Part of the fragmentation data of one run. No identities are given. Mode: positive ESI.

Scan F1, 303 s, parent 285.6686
{"mass_to_charge": [224.1295, 215.1241, 206.1186, 233.1338, 200.1186, 159.1216, 197.1124, 95.0912, 145.1058, 187.1112, 105.0758, 196.0994, 147.1216, 196.1172, 119.0912, 271.1244, 269.1100, 269.1929, 178.1018, 191.1111, 107.0911, 161.1379],
 "rel_int": [100, 84, 55, 35, 26, 25, 21, 16, 15, 15, 15, 13, 12, 12, 12, 11, 11, 11, 11, 10, 10, 10]}

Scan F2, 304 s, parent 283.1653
{"mass_to_charge": [224.1290, 215.1229, 206.1190, 200.1189, 159.1220, 233.1335, 105.0744, 197.1116, 145.1059, 271.1235, 178.1038, 187.1102, 95.0919, 107.0903, 191.1116, 161.1364, 181.0931, 133.1066, 269.1113, 203.0631, 269.1925, 218.1271],
 "rel_int": [100, 81, 48, 35, 30, 27, 25, 21, 18, 17, 16, 16, 15, 15, 14, 14, 13, 13, 11, 11, 11, 11]}

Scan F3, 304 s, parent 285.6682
{"mass_to_charge": [224.1288, 215.1236, 206.1184, 233.1337, 159.1220, 200.1195, 197.1130, 119.0909, 187.1102, 105.0751, 147.1213, 190.0984, 271.1229, 191.1101, 145.1071, 269.1106, 161.1377, 196.1004, 203.1056, 218.1301, 178.1014, 81.0763],
 "rel_int": [100, 77, 49, 30, 21, 20, 19, 14, 14, 14, 13, 13, 13, 12, 12, 11, 11, 10, 10, 10, 10, 10]}

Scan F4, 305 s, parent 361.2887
{"mass_to_charge": [344.2622, 147.0858, 163.0800, 151.0807, 361.2885, 175.0800, 175.1172, 324.2942, 161.1008, 273.1897, 157.1056, 245.1946, 129.0753, 81.0753, 171.1229, 143.0901, 105.0756, 135.0853, 133.0698, 189.1329, 203.1106, 131.0908],
 "rel_int": [100, 96, 77, 67, 64, 53, 50, 48, 48, 47, 43, 42, 36, 32, 30, 30, 30, 29, 25, 25, 25, 24]}

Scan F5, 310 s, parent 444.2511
{"mass_to_charge": [138.0961, 251.1793, 444.2511, 140.1112, 122.0650, 207.1534, 124.0806, 139.0992, 252.1835, 235.1484, 279.1741, 94.0716, 253.1950, 233.1697, 166.0922, 159.1225, 400.2252, 429.2315, 120.0855, 355.2648, 122.1019, 223.1839],
 "rel_int": [100, 49, 21, 17, 16, 16, 13, 11, 9, 8, 8, 4, 4, 4, 4, 4, 4, 3, 3, 3, 3, 2]}

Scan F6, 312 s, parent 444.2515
{"mass_to_charge": [138.0961, 251.1790, 140.1120, 444.2516, 122.0644, 207.1522, 124.0794, 139.0990, 279.1732, 159.1212, 252.1818, 235.1491, 253.1964, 400.2280, 145.1056, 120.0869, 122.1021, 135.1204, 429.2268, 355.2632, 233.1658, 208.1574],
 "rel_int": [100, 48, 22, 20, 20, 13, 12, 11, 9, 7, 7, 5, 5, 4, 4, 4, 4, 4, 4, 4, 3, 3]}

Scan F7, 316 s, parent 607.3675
{"mass_to_charge": [607.3690, 535.3469, 536.3504, 485.2583, 467.2456, 605.3828, 605.3108, 565.2171, 289.1577, 486.2619, 301.1579, 166.0894, 148.0825, 604.3644, 291.1723, 605.2604, 480.2536, 468.2560, 468.2137, 277.2216, 549.3589, 569.2390],
 "rel_int": [100, 17, 5, 5, 3, 3, 2, 2, 2, 2, 2, 2, 2, 2, 2, 2, 1, 1, 1, 1, 1, 1]}

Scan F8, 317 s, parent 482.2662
{"mass_to_charge": [335.1928, 176.1115, 289.1942, 353.2022, 188.1476, 317.1838, 158.1011, 169.1386, 245.1689, 290.1969, 336.1968, 86.1025, 354.2066, 160.0804, 279.1735, 177.1145, 132.0851, 120.0860, 318.1862, 159.1052, 189.1514, 203.1226],
 "rel_int": [100, 91, 82, 55, 35, 30, 28, 19, 19, 18, 18, 15, 13, 13, 12, 11, 8, 8, 6, 5, 5, 5]}

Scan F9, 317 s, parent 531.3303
{"mass_to_charge": [531.3301, 529.3137, 407.1093, 465.2527, 447.2422, 144.1066, 483.2615, 528.3047, 335.1917, 310.1836, 408.1142, 513.3123, 409.1174, 466.2555, 463.2403, 529.2139, 461.2761, 511.2593, 429.2379, 336.1970, 309.2085, 448.2432],
 "rel_int": [100, 36, 13, 7, 3, 3, 2, 2, 2, 2, 2, 2, 2, 1, 1, 1, 1, 1, 1, 1, 1, 1]}

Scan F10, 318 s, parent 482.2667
{"mass_to_charge": [176.1114, 335.1923, 289.1947, 353.2022, 158.1011, 188.1471, 317.1830, 290.1977, 245.1679, 169.1384, 86.1023, 336.1940, 160.0805, 177.1138, 354.2059, 279.1736, 189.1504, 120.0866, 241.1580, 132.0860, 160.1167, 203.1221],
 "rel_int": [100, 95, 89, 58, 38, 36, 31, 22, 19, 19, 17, 14, 13, 13, 12, 11, 9, 8, 8, 8, 8, 7]}

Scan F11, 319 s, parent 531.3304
{"mass_to_charge": [531.3302, 529.3141, 407.1090, 463.2366, 465.2563, 461.2759, 481.2463, 408.1128, 335.1907, 447.2428, 528.3005, 482.2514, 389.2523, 429.2352, 483.2640, 310.1841, 466.2562, 511.2592, 445.2299, 509.2435, 396.2141, 144.1064],
 "rel_int": [100, 89, 19, 15, 13, 8, 8, 6, 5, 5, 5, 4, 4, 4, 3, 3, 3, 3, 3, 3, 2, 2]}

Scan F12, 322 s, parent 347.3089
{"mass_to_charge": [299.0346, 241.0462, 345.0397, 258.0068, 330.2807, 300.0339, 119.0881, 242.0516, 91.0605, 95.0905, 105.0752, 331.2865, 175.1525, 121.1074, 161.1368, 107.0910, 133.1057, 131.0904, 145.1089, 301.0287, 298.9914, 149.0993],
 "rel_int": [100, 78, 49, 40, 37, 15, 13, 12, 12, 12, 12, 11, 10, 9, 9, 9, 9, 8, 8, 8, 7, 7]}

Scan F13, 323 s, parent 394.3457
{"mass_to_charge": [100.0818, 394.3449, 278.2517, 356.2716, 145.1062, 159.1230, 147.1225, 171.1534, 133.1064, 355.2665, 377.3210, 161.1369, 376.3382, 121.1057, 209.1368, 117.0741, 95.0915, 335.1957, 279.2556, 135.1224, 101.0855, 264.2372],
 "rel_int": [100, 84, 32, 23, 15, 14, 12, 12, 11, 10, 10, 9, 9, 9, 9, 8, 8, 7, 7, 7, 7, 7]}

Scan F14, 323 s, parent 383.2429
{"mass_to_charge": [383.2429, 350.3082, 367.3337, 346.2766, 363.3034, 151.0800, 163.0800, 72.0873, 275.2036, 351.3112, 292.2298, 135.0860, 121.1061, 348.2928, 368.3331, 347.2773, 257.1921, 381.3107, 95.0911, 147.0860, 247.2099, 175.1177],
 "rel_int": [100, 63, 39, 26, 21, 19, 16, 16, 14, 12, 9, 8, 8, 7, 7, 7, 6, 6, 6, 5, 5, 5]}

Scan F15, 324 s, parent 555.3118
{"mass_to_charge": [555.3119, 333.2092, 85.0343, 130.0914, 144.1070, 189.1677, 183.0690, 274.1158, 203.1836, 334.2116, 122.0320, 378.2670, 119.0908, 394.2969, 133.1058, 231.1775, 164.0439, 243.1497, 105.0751, 426.2705, 148.0990, 131.0928],
 "rel_int": [100, 23, 20, 12, 9, 6, 6, 6, 5, 5, 5, 5, 4, 4, 4, 4, 4, 4, 3, 3, 3, 2]}

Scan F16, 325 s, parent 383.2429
{"mass_to_charge": [383.2427, 350.3085, 346.2761, 367.3355, 163.0797, 363.3036, 151.0806, 72.0877, 275.2053, 348.2916, 351.3129, 81.0761, 292.2303, 135.0852, 123.0864, 165.0949, 149.1014, 247.2079, 332.2994, 109.1067, 381.2649, 365.3169],
 "rel_int": [100, 51, 34, 30, 24, 21, 20, 14, 13, 12, 9, 8, 8, 7, 7, 7, 7, 6, 6, 6, 6, 6]}

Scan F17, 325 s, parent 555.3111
{"mass_to_charge": [555.3114, 85.0343, 333.2089, 130.0915, 144.1069, 274.1135, 189.1681, 203.1844, 119.0907, 131.0767, 334.2116, 183.0698, 122.0322, 231.1788, 164.0427, 133.1062, 426.2674, 378.2638, 455.3132, 277.0953, 105.0753, 130.0539],
 "rel_int": [100, 22, 21, 14, 10, 8, 7, 6, 6, 6, 6, 6, 5, 5, 5, 5, 4, 4, 4, 3, 3, 3]}

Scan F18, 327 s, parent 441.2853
{"mass_to_charge": [335.1931, 441.2844, 353.2039, 317.1829, 336.1948, 301.1591, 354.2049, 337.2023, 318.1858, 439.2664, 228.0547, 147.1221, 206.1205, 129.1059, 138.0960, 273.1883, 120.0863, 148.0076, 161.1413, 333.1840, 335.1225, 105.0763],
 "rel_int": [100, 87, 64, 34, 18, 17, 10, 10, 8, 7, 7, 7, 6, 6, 6, 6, 5, 5, 5, 5, 5, 5]}

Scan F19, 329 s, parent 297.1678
{"mass_to_charge": [123.0490, 174.0944, 203.1160, 154.0809, 232.1378, 153.0720, 145.0745, 191.0622, 163.0809, 124.0529, 249.1053, 133.0568, 133.0222, 209.0734, 107.0889, 180.0765, 137.0640, 81.0758, 261.1558, 289.1346, 115.0130, 249.1901],
 "rel_int": [100, 36, 30, 22, 12, 9, 8, 8, 8, 6, 6, 5, 5, 5, 4, 4, 4, 4, 4, 4, 4, 4]}

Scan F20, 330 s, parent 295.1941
{"mass_to_charge": [123.0493, 203.1149, 174.0969, 154.0803, 232.1378, 124.0535, 91.0590, 249.1053, 109.1076, 153.0739, 191.0645, 81.0746, 133.1035, 133.0226, 180.0765, 121.1047, 125.0613, 165.0945, 147.1216, 119.0897, 112.9990, 145.0761],
 "rel_int": [100, 36, 27, 25, 12, 11, 10, 9, 8, 8, 8, 7, 7, 7, 6, 6, 6, 6, 6, 6, 6, 6]}

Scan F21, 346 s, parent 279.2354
{"mass_to_charge": [225.1370, 95.0911, 107.0916, 105.0750, 93.0756, 170.0831, 147.1223, 81.0766, 184.0978, 135.1213, 177.0912, 257.1098, 109.1068, 91.0599, 133.1052, 197.1058, 79.0605, 119.0909, 217.0762, 271.1289, 149.1384, 121.1064],
 "rel_int": [100, 70, 63, 48, 46, 46, 42, 42, 39, 37, 37, 36, 35, 31, 31, 27, 26, 25, 25, 24, 24, 23]}

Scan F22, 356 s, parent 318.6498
{"mass_to_charge": [282.0324, 264.0219, 238.0422, 256.0529, 202.0220, 246.0108, 220.0311, 228.0587, 254.0372, 147.1205, 105.0762, 107.0914, 210.0467, 300.0407, 283.0337, 121.1063, 119.0900, 192.0369, 218.0144, 236.0259, 174.0292, 222.0129],
 "rel_int": [100, 49, 30, 27, 20, 20, 18, 16, 15, 12, 12, 12, 11, 11, 11, 10, 10, 9, 9, 9, 9, 9]}

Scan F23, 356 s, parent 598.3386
{"mass_to_charge": [162.0600, 208.0647, 355.2658, 190.0538, 356.2706, 163.0630, 146.0649, 209.0681, 191.0570, 337.2575, 245.1580, 462.2696, 357.2729, 319.2460, 147.1211, 159.1212, 199.1533, 213.1661, 227.1465, 596.3497, 161.1346, 227.1829],
 "rel_int": [100, 90, 66, 59, 15, 11, 11, 10, 6, 6, 5, 4, 4, 3, 3, 3, 2, 2, 2, 2, 2, 2]}

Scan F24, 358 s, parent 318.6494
{"mass_to_charge": [282.0317, 264.0212, 256.0526, 238.0422, 246.0124, 202.0217, 204.0008, 220.0323, 222.0112, 145.1054, 159.1211, 254.0377, 107.0905, 228.0566, 210.0464, 119.0906, 133.1054, 192.0381, 300.0416, 239.1816, 236.0300, 185.1371],
 "rel_int": [100, 41, 25, 24, 19, 16, 15, 15, 15, 14, 13, 13, 12, 12, 12, 11, 10, 9, 9, 8, 8, 8]}

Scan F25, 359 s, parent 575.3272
{"mass_to_charge": [271.1841, 299.1786, 319.1864, 272.1870, 158.1012, 172.1206, 412.2621, 300.1814, 206.1039, 347.1819, 229.1581, 320.1903, 124.1174, 116.0751, 413.2644, 86.1026, 348.1857, 273.1888, 207.1077, 159.1040, 321.1828, 230.1606],
 "rel_int": [100, 46, 27, 21, 14, 13, 13, 11, 10, 10, 8, 8, 6, 6, 3, 2, 2, 2, 2, 2, 2, 1]}

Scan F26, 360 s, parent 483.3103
{"mass_to_charge": [483.3103, 335.1923, 353.2059, 478.2150, 460.2039, 317.1819, 481.2885, 333.2448, 467.2058, 336.1981, 147.1206, 199.9947, 355.2645, 462.3437, 481.2484, 181.9905, 408.1988, 201.1673, 282.0363, 337.1971, 299.1397, 209.1188],
 "rel_int": [100, 38, 27, 24, 15, 13, 12, 9, 6, 6, 4, 4, 4, 4, 4, 4, 4, 3, 3, 3, 3, 3]}

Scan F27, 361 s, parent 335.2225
{"mass_to_charge": [151.0809, 335.2224, 123.0836, 191.1135, 95.0924, 135.1214, 109.1046, 205.1255, 152.0819, 177.1319, 145.1079, 135.0873, 151.1199, 161.1377, 333.2036, 256.0478, 247.0922],
 "rel_int": [100, 31, 17, 15, 15, 13, 11, 10, 9, 7, 7, 7, 6, 6, 6, 6, 5]}

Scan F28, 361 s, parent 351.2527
{"mass_to_charge": [266.0372, 248.0270, 351.2527, 240.0563, 230.0159, 159.1220, 147.1202, 222.0500, 238.0443, 220.0329, 133.1057, 119.0892, 284.0498, 204.0410, 173.1357, 349.1915, 81.0747, 131.0905, 349.2344, 161.1388, 349.2763, 195.1395],
 "rel_int": [100, 60, 39, 22, 21, 19, 17, 16, 16, 14, 13, 11, 11, 10, 9, 9, 9, 8, 8, 8, 8, 8]}

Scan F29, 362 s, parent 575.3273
{"mass_to_charge": [271.1837, 299.1779, 319.1869, 272.1863, 412.2654, 300.1827, 158.1005, 172.1199, 347.1830, 206.1038, 229.1583, 124.1155, 320.1860, 86.1035, 413.2645, 507.2977, 319.1499, 116.0773, 481.3328, 348.1863, 355.2663, 573.2916],
 "rel_int": [100, 50, 33, 20, 12, 11, 11, 10, 10, 9, 8, 6, 6, 3, 3, 3, 3, 3, 2, 2, 2, 2]}

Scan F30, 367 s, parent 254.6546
{"mass_to_charge": [225.1366, 107.0908, 170.0817, 119.0902, 91.0599, 105.0750, 95.0913, 197.1054, 109.1070, 93.0755, 177.0887, 184.0976, 217.0799, 130.0504, 147.1216, 81.0757, 133.1063, 144.0677, 178.0980, 199.0676, 121.1055, 137.0594],
 "rel_int": [100, 77, 71, 53, 52, 49, 49, 44, 42, 41, 41, 37, 36, 36, 34, 32, 31, 30, 29, 29, 29, 27]}

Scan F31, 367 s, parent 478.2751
{"mass_to_charge": [449.2584, 431.2492, 271.1832, 413.2375, 467.2662, 158.1016, 450.2611, 124.1166, 272.1869, 432.2506, 206.1050, 437.2650, 395.2259, 172.1180, 414.2414, 357.2826, 159.1036, 419.2553, 299.1751, 335.1931, 319.1898, 468.2782],
 "rel_int": [100, 76, 63, 42, 39, 32, 26, 19, 16, 16, 11, 10, 9, 8, 7, 7, 7, 6, 6, 6, 6, 6]}

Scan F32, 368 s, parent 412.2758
{"mass_to_charge": [357.2813, 358.2854, 147.1207, 247.1734, 161.1383, 215.1837, 135.1211, 149.1378, 395.2273, 221.1581, 121.1066, 107.0915, 261.1894, 95.0911, 175.1514, 109.1066, 163.1519, 133.1068, 195.1425, 201.1671, 275.2059, 243.2151],
 "rel_int": [100, 29, 16, 16, 15, 15, 14, 13, 12, 12, 11, 11, 11, 10, 10, 10, 10, 10, 10, 9, 8, 7]}

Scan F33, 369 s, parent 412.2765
{"mass_to_charge": [357.2816, 135.1221, 358.2868, 147.1215, 161.1381, 121.1071, 247.1732, 215.1838, 109.1058, 395.2296, 175.1535, 149.1373, 195.1419, 119.0905, 159.1222, 107.0921, 221.1578, 275.2029, 95.0924, 189.1683, 355.2679, 133.1066],
 "rel_int": [100, 22, 22, 17, 14, 13, 13, 13, 12, 11, 10, 10, 10, 9, 9, 9, 8, 8, 8, 8, 7, 7]}

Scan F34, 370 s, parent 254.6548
{"mass_to_charge": [225.1379, 107.0900, 217.0785, 147.1218, 95.0912, 130.0517, 105.0756, 170.0837, 231.0952, 185.0537, 133.1063, 203.0627, 189.0498, 93.0756, 199.0679, 197.1057, 109.1068, 81.0753, 204.1125, 91.0603, 119.0903, 177.0903],
 "rel_int": [100, 93, 72, 66, 65, 63, 63, 61, 61, 54, 53, 52, 52, 52, 49, 48, 48, 45, 43, 43, 42, 42]}

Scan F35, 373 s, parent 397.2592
{"mass_to_charge": [397.2571, 150.0969, 357.2812, 373.2307, 147.1229, 85.0357, 159.1223, 161.1363, 107.0896, 135.1226, 119.0905, 81.0781, 133.1048, 195.1425, 215.1820, 358.2893, 145.1050, 199.1515, 235.1726, 109.1075, 149.1023, 297.1111],
 "rel_int": [100, 29, 23, 19, 17, 16, 16, 12, 11, 10, 9, 9, 9, 9, 9, 8, 8, 8, 8, 7, 6, 6]}

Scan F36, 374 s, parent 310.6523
{"mass_to_charge": [266.0368, 248.0267, 220.0318, 238.0422, 230.0163, 240.0585, 222.0485, 186.0278, 202.0203, 204.0362, 145.1066, 284.0495, 147.1225, 199.1533, 105.0752, 107.0899, 184.0110, 239.1814, 267.0427, 159.1219, 133.1078, 119.0903],
 "rel_int": [100, 56, 35, 34, 26, 26, 24, 21, 21, 15, 15, 14, 11, 10, 10, 9, 9, 9, 8, 7, 7, 7]}

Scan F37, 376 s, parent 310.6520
{"mass_to_charge": [266.0368, 248.0276, 238.0431, 220.0323, 222.0473, 240.0580, 202.0218, 230.0153, 284.0479, 186.0271, 204.0383, 145.1054, 147.1210, 267.0407, 184.0104, 239.1830, 123.0500, 199.1524, 159.1209, 119.0915, 254.2063, 105.0749],
 "rel_int": [100, 58, 39, 28, 25, 22, 22, 19, 15, 13, 12, 10, 9, 9, 8, 8, 7, 7, 7, 6, 6, 6]}

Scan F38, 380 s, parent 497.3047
{"mass_to_charge": [495.3102, 497.3068, 461.2925, 461.7975, 184.0761, 333.2422, 367.2196, 327.1994, 462.2974, 165.0962, 131.0752, 477.3064, 109.1059, 230.1235, 104.1131, 495.2175, 135.1237, 335.1889, 120.0897, 123.0491, 449.2617, 259.1416],
 "rel_int": [100, 69, 23, 12, 10, 9, 8, 8, 7, 7, 6, 5, 5, 4, 4, 4, 4, 4, 3, 3, 3, 3]}

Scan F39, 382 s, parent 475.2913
{"mass_to_charge": [475.2905, 165.0956, 449.2595, 337.2781, 306.2824, 431.2520, 467.2723, 413.2396, 473.3257, 439.2715, 337.2103, 121.1056, 439.7799, 450.2643, 149.1374, 95.0918, 447.2445, 184.0773, 147.1229, 240.1032, 201.1022, 271.1846],
 "rel_int": [100, 40, 36, 34, 33, 28, 21, 20, 18, 18, 13, 12, 12, 12, 11, 11, 11, 11, 9, 9, 8, 8]}

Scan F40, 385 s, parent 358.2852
{"mass_to_charge": [215.1833, 135.1219, 107.0911, 147.1222, 109.1073, 161.1387, 133.1062, 247.1727, 119.0910, 175.1518, 149.1367, 93.0754, 358.2841, 95.0906, 163.1542, 179.0385, 121.1055, 159.1205, 221.1581, 81.0766, 145.1058, 187.1534],
 "rel_int": [100, 86, 84, 74, 69, 68, 68, 62, 57, 56, 53, 52, 52, 45, 44, 43, 42, 42, 39, 36, 36, 34]}

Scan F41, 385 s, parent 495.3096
{"mass_to_charge": [495.3101, 411.2520, 327.1952, 355.1913, 412.2588, 165.0959, 328.2029, 184.0772, 477.3024, 461.2925, 104.1126, 367.2211, 342.1834, 337.2121, 449.2569, 357.2798, 479.3065, 413.2372, 191.1064, 331.2285, 356.1915, 493.3026],
 "rel_int": [100, 14, 7, 5, 4, 3, 3, 2, 2, 2, 1, 1, 1, 1, 1, 1, 1, 1, 1, 1, 1, 1]}

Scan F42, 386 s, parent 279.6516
{"mass_to_charge": [184.0776, 104.1123, 125.0050, 112.9964, 198.9720, 136.9371, 180.9619, 154.9470, 131.0059, 86.1026, 216.9835, 162.9519, 228.9843, 210.9721, 139.0372, 149.0177, 163.0206, 190.9667, 172.9564, 95.0908, 240.1046, 118.9258],
 "rel_int": [100, 44, 30, 27, 27, 26, 23, 22, 20, 18, 17, 14, 13, 13, 12, 11, 11, 11, 10, 9, 8, 8]}

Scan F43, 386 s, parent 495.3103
{"mass_to_charge": [495.3106, 411.2542, 327.1968, 412.2541, 355.1937, 328.2019, 184.0783, 477.2980, 393.2421, 341.1859, 121.1055, 165.0963, 357.2846, 191.1089, 337.2106, 222.1334, 395.2169, 333.2501, 104.1143, 449.2617, 493.3353, 493.2994],
 "rel_int": [100, 12, 9, 4, 4, 2, 2, 2, 1, 1, 1, 1, 1, 1, 1, 1, 1, 1, 1, 1, 1, 1]}

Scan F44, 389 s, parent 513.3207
{"mass_to_charge": [513.3210, 511.3059, 369.2071, 493.2974, 184.0792, 449.2680, 370.2105, 510.2876, 413.2393, 431.2501, 124.0433, 447.2477, 467.2710, 367.1896, 126.0278, 427.2444, 489.2964, 495.3067, 503.2990],
 "rel_int": [100, 67, 4, 3, 3, 2, 2, 2, 2, 2, 1, 1, 1, 1, 1, 1, 1, 1, 1]}

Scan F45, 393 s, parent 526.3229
{"mass_to_charge": [526.3246, 490.3146, 490.8183, 131.0760, 165.0948, 201.0993, 230.1219, 491.3210, 259.1423, 184.0799, 284.1612, 103.0812, 188.1472, 523.3394, 223.1312, 337.2781, 222.1328, 524.4055, 335.2192, 369.1922, 189.1213, 524.2921],
 "rel_int": [100, 38, 22, 8, 8, 6, 5, 4, 3, 3, 2, 2, 2, 2, 2, 2, 2, 2, 2, 2, 2, 2]}

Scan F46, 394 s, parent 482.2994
{"mass_to_charge": [482.2982, 446.2904, 308.2976, 446.7899, 309.3024, 201.1030, 447.2933, 131.0762, 480.2794, 479.2871, 230.1204, 149.1013, 259.1437, 478.2208, 147.1217, 465.3008, 119.0907, 463.2897, 480.3314, 152.0767, 194.1091, 357.2029],
 "rel_int": [100, 32, 18, 15, 11, 10, 8, 7, 5, 5, 4, 4, 4, 3, 3, 3, 3, 3, 3, 3, 3, 3]}

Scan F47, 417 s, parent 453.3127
{"mass_to_charge": [453.3114, 165.0975, 151.0802, 115.0429, 317.2487, 95.0914, 147.1228, 159.1226, 83.0917, 135.1186, 123.0507, 149.1381, 107.0897, 161.1347, 123.1209, 337.2086, 121.1058, 205.1285, 133.1055, 397.2723, 355.2138],
 "rel_int": [100, 17, 12, 11, 7, 7, 6, 5, 5, 5, 5, 5, 5, 5, 4, 4, 4, 4, 4, 4, 3]}

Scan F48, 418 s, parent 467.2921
{"mass_to_charge": [467.2942, 465.3005, 427.2802, 165.0932, 147.1216, 355.2184, 337.2083, 155.0173, 119.0911, 231.0908, 320.2018, 428.2872, 223.1159, 173.1358, 292.3059],
 "rel_int": [100, 24, 12, 8, 7, 6, 6, 6, 6, 5, 5, 5, 5, 4, 4]}

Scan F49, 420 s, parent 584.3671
{"mass_to_charge": [584.3666, 548.3558, 548.8593, 131.0750, 549.3590, 259.1424, 230.1192, 581.4327, 117.0945, 549.8655, 132.0786, 582.3539, 317.1825, 165.0957, 537.3404, 175.1353, 103.0809, 519.3292, 288.1684, 551.3491, 337.2028, 582.4343],
 "rel_int": [100, 30, 14, 12, 7, 3, 3, 3, 2, 2, 2, 2, 2, 1, 1, 1, 1, 1, 1, 1, 1, 1]}

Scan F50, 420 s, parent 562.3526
{"mass_to_charge": [562.3536, 526.3434, 526.8452, 131.0744, 527.3458, 230.1203, 103.0804, 559.3468, 201.1019, 253.2163, 259.1407, 527.8484, 189.1144, 497.8252, 89.0663, 95.0929, 117.0965, 235.2074, 97.0683, 429.2974, 503.2968, 560.3309],
 "rel_int": [100, 31, 15, 11, 6, 4, 3, 3, 3, 2, 2, 2, 1, 1, 1, 1, 1, 1, 1, 1, 1, 1]}

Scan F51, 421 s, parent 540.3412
{"mass_to_charge": [540.3394, 504.3290, 504.8322, 131.0744, 505.3329, 242.2912, 230.1222, 201.1018, 505.8268, 194.1105, 132.1060, 259.1412, 181.0827, 103.0825, 433.2586, 504.2473, 59.0606, 361.1586, 485.2600, 443.2545, 357.2102, 385.2286],
 "rel_int": [100, 31, 22, 9, 5, 4, 3, 3, 2, 2, 2, 2, 2, 1, 1, 1, 1, 1, 1, 1, 1, 1]}

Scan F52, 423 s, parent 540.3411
{"mass_to_charge": [540.3392, 504.3299, 504.8310, 131.0755, 505.3319, 201.1008, 451.2754, 505.8311, 117.0976, 259.1416, 132.1076, 230.1208, 223.1296, 537.3373, 538.4286, 442.4978, 469.2842, 189.0907, 497.3634, 181.0857, 277.2204, 538.3240],
 "rel_int": [100, 28, 13, 7, 5, 3, 2, 2, 2, 2, 2, 1, 1, 1, 1, 1, 1, 1, 1, 1, 1, 1]}

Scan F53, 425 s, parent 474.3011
{"mass_to_charge": [474.3008, 438.2924, 438.7920, 165.0965, 201.0992, 131.0732, 281.1452, 439.2958, 230.1227, 135.1203, 205.1244, 174.0949, 231.1428, 203.1114, 121.1078, 109.1081, 133.1089, 427.2162, 149.0983, 180.0777, 147.1200, 181.0828],
 "rel_int": [100, 32, 21, 21, 7, 6, 6, 6, 5, 5, 4, 4, 4, 4, 4, 4, 3, 3, 3, 3, 3, 3]}

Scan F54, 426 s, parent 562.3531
{"mass_to_charge": [562.3547, 526.3448, 131.0754, 526.8444, 533.3481, 527.3458, 175.1408, 117.0957, 559.3796, 533.8470, 95.0912, 347.1697, 560.3425, 559.3351, 223.1316, 132.1106, 405.2152, 389.2508],
 "rel_int": [100, 8, 5, 4, 4, 2, 2, 2, 2, 2, 2, 2, 1, 1, 1, 1, 1, 1]}

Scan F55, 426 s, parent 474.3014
{"mass_to_charge": [474.3018, 438.2912, 165.0952, 438.7951, 131.0755, 439.2927, 205.1246, 135.1195, 147.1212, 203.1156, 121.1064, 95.0913, 472.3362, 194.1083, 230.1254, 201.0098, 109.1069, 231.1418, 203.1469, 119.0903, 133.1060, 81.0765],
 "rel_int": [100, 36, 24, 23, 7, 6, 5, 4, 4, 4, 3, 3, 3, 3, 3, 3, 2, 2, 2, 2, 2, 2]}

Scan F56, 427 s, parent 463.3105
{"mass_to_charge": [151.0804, 191.1100, 131.0759, 165.0969, 461.2768, 463.3060, 95.0928, 433.2588, 152.0826, 177.0982, 103.0798, 123.0840, 145.1052, 345.1959, 327.1876, 353.2040, 109.1089, 147.1210],
 "rel_int": [100, 11, 10, 7, 7, 6, 6, 5, 5, 5, 4, 4, 4, 4, 4, 4, 3, 3]}

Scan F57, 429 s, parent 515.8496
{"mass_to_charge": [513.3121, 482.3136, 514.3224, 103.0453, 145.0921, 433.2430, 117.0968, 489.3304, 491.2892, 494.8602, 131.0748, 476.3674],
 "rel_int": [100, 88, 67, 64, 57, 56, 54, 50, 38, 37, 35, 35]}

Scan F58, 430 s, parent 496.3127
{"mass_to_charge": [496.3132, 155.0157, 467.8116, 467.3071, 460.3115, 493.2982, 333.2472, 98.9894, 494.3044, 184.0833, 331.1755, 460.8146, 389.2189, 447.2592, 123.0507, 433.2648, 494.3537, 331.2078, 493.3503, 449.2697, 119.0906],
 "rel_int": [100, 6, 4, 4, 3, 3, 2, 2, 2, 2, 2, 2, 2, 1, 1, 1, 1, 1, 1, 1, 1]}

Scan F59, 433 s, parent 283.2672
{"mass_to_charge": [135.1222, 107.0905, 95.0917, 149.1374, 121.1063, 93.0760, 83.0918, 97.1064, 97.0703, 69.0769, 139.1168, 109.1075, 153.1325, 81.0747, 163.1531, 79.0593, 125.1023, 111.1227, 111.0860, 177.1681, 167.1463, 85.1067],
 "rel_int": [100, 79, 79, 77, 71, 65, 65, 57, 53, 46, 43, 41, 40, 40, 37, 34, 34, 31, 28, 26, 24, 20]}

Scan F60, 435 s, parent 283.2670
{"mass_to_charge": [135.1214, 95.0912, 121.1064, 107.0910, 83.0918, 93.0756, 149.1377, 97.1060, 81.0764, 109.1066, 97.0701, 163.1533, 69.0765, 111.0863, 139.1163, 125.1012, 177.1691, 79.0607, 153.1317, 247.2475, 167.1474, 91.0603],
 "rel_int": [100, 87, 87, 75, 70, 68, 65, 65, 56, 51, 49, 43, 41, 40, 37, 33, 29, 28, 27, 20, 20, 15]}

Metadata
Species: Mus musculus
Acquired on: impact
Run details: method: LC-MS C18 positive ESI, maXis Impact; infection phase: post; material: feces; extract: 50% methanol; time: day 3 post-infection; treatment: Trypanosoma cruzi infection (CL+Luc); health: Chagas disease (infected); latitude and longitude as deposited: 32.84 N, 117.26 W
